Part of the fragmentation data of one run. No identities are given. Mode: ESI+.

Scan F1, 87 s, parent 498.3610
86.0975 2
124.9996 4
184.0730 100
185.0760 46
186.0773 38
480.3340 15
481.3726 6

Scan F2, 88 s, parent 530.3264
104.1084 10
146.9813 10
281.2492 11
299.2561 6
325.2749 10
389.2678 84
459.2442 13
471.2460 100
477.3967 10
479.1836 8
483.2535 15
495.4002 13
513.4108 8
518.3221 49

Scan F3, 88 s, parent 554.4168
184.0730 33
478.3278 4
496.3389 100

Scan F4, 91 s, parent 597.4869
59.0638 18
184.0735 29
301.1388 7
318.1264 8
319.1038 7
319.1166 6
478.3192 10
496.3411 100
497.3436 11
517.3489 10
535.2863 15
543.4677 7
556.4307 5
580.1603 6

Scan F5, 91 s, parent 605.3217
59.0634 6
104.1063 2
184.0719 10
317.1811 4
520.3420 4
529.3506 3
545.1787 2
545.3231 4
546.3604 10
547.3586 96
605.3204 100

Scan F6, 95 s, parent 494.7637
104.1076 32
124.9956 4
184.0714 100
238.1835 24
458.3718 33
459.3598 25
476.3029 17
476.3745 42
478.3265 42

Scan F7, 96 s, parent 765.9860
459.2444 19
518.3202 100
765.9865 27

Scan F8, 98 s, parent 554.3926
104.1077 3
184.0731 13
478.3289 9
496.3392 100
554.3932 13

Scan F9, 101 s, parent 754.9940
104.1073 4
184.0719 5
459.2477 14
478.3282 6
496.3400 66
518.3193 100
754.9911 52

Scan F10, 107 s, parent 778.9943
104.1054 5
459.2512 23
485.2552 7
485.2776 4
518.3238 100
522.3517 2
544.3375 61
545.3627 3
560.2902 2
719.2880 11
778.9832 73

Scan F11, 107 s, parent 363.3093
89.0594 13
98.9741 10
107.0714 10
133.0900 33
195.1232 100
251.0417 32
251.0536 38
281.1773 55
303.2154 17
310.2313 4
322.2141 22
328.2542 22
346.0143 18
346.2551 27

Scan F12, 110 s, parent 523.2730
86.0966 4
104.1074 24
105.1097 6
124.9997 6
166.0623 2
184.0732 100
185.0763 31
258.1102 2
340.2928 7
446.2737 3
505.3488 64
521.6992 5

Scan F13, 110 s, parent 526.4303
89.0611 4
104.1125 1
133.0848 7
133.0994 1
177.1104 5
184.0738 3
185.0763 2
186.0790 3
195.1205 1
283.1744 2
327.2008 41
485.3195 3
509.4108 11
526.4313 100

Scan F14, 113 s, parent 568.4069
184.0731 18
492.3460 5
510.3564 100
568.4085 16

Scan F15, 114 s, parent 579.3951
301.1409 100
355.2158 4
561.4834 3
579.4004 86

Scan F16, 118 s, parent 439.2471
133.0900 3
161.1321 4
207.1001 6
239.1471 8
240.1531 5
267.2911 9
285.2940 3
319.1961 100
320.2019 7
379.2120 27
421.2993 4
421.3702 4
422.3432 5
422.3591 6

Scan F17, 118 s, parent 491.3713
117.0081 2
147.0244 2
165.0290 6
183.0412 12
211.1295 8
229.0034 26
239.1613 4
275.2011 3
303.2328 2
379.1020 4
379.1224 2
417.1574 3
435.1697 87
491.3700 100

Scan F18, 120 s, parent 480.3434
104.1071 3
184.0729 3
207.0316 5
223.0634 11
240.1002 2
281.0505 15
297.0830 9
339.2909 5
355.0701 5
371.1013 6
445.1204 3
462.2969 2
463.1298 9
480.3434 100

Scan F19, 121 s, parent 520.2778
104.1077 6
171.1173 2
184.0727 19
227.0467 3
257.0550 6
283.1076 3
313.1224 16
369.1801 4
443.2461 2
447.1953 36
461.2481 9
502.3397 4
503.2568 100

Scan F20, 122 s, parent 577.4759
88.1134 19
89.1164 6
119.0845 7
147.1188 4
165.1272 3
264.1323 4
397.1979 3
405.3686 4
433.1566 4
521.3406 8
532.2794 21
541.4688 5
559.4771 10
577.4822 100

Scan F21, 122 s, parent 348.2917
57.0755 3
98.9821 11
113.0589 14
136.0577 2
151.0906 9
174.9868 4
307.1995 7
313.1653 9
313.2561 5
313.2700 33
330.9984 18
331.2014 4
331.2837 32
348.2938 100

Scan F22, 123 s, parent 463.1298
149.0404 9
167.0580 11
207.0320 35
223.0629 74
265.0201 10
267.0018 12
281.0506 100
297.0791 58
355.0721 41
371.0914 15
371.1097 35
429.0809 9
445.1224 19
463.1283 33

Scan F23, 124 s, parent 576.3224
88.1132 18
119.0860 5
133.0663 1
263.1268 2
307.1199 1
397.1996 3
411.1818 2
433.1531 1
520.3350 1
531.2740 16
558.4575 1
574.4800 1
576.3231 100

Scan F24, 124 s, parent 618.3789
88.1136 24
119.0845 1
531.2746 3
616.4119 1
618.3768 100

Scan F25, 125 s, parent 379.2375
105.0318 2
204.0790 11
232.0744 76
250.0844 100
319.1959 14
362.2148 13
379.2411 22

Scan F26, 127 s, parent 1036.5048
119.0854 3
397.1999 5
411.1850 3
506.3596 3
531.2751 100
547.2698 2
548.3003 53
1036.5126 46

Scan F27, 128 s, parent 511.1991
104.1082 4
105.1095 1
125.0005 1
184.0733 19
185.0759 6
455.1366 45
492.3469 1
493.3497 10
494.2344 1
509.5670 1
511.1985 100

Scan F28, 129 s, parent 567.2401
59.0629 13
301.1418 1
507.3243 3
508.3678 3
509.3969 4
526.2321 1
531.4252 3
532.4246 1
532.4506 3
549.4232 1
549.4546 2
550.4393 1
565.5840 2
567.2380 100

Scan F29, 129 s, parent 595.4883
279.2311 10
317.1139 13
391.3592 13
405.3705 27
435.3411 15
447.3635 11
477.3945 10
535.1825 18
535.3010 11
542.4625 12
559.4723 53
560.4663 16
577.4791 95
595.4890 100

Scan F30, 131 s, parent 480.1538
149.0458 13
207.0333 34
223.0629 77
265.0287 11
266.9977 14
281.0499 100
297.0833 50
339.2941 10
355.0724 43
371.0987 38
429.0961 8
445.1182 23
463.1333 69
480.1586 33

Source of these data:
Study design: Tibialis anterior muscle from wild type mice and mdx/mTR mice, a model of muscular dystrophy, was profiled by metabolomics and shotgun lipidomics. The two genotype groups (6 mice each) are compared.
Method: positive mode
Run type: pooled QC
Project: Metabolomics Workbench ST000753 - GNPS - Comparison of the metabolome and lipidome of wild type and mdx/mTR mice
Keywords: Metabolomics Workbench, ST000753, MS analysis
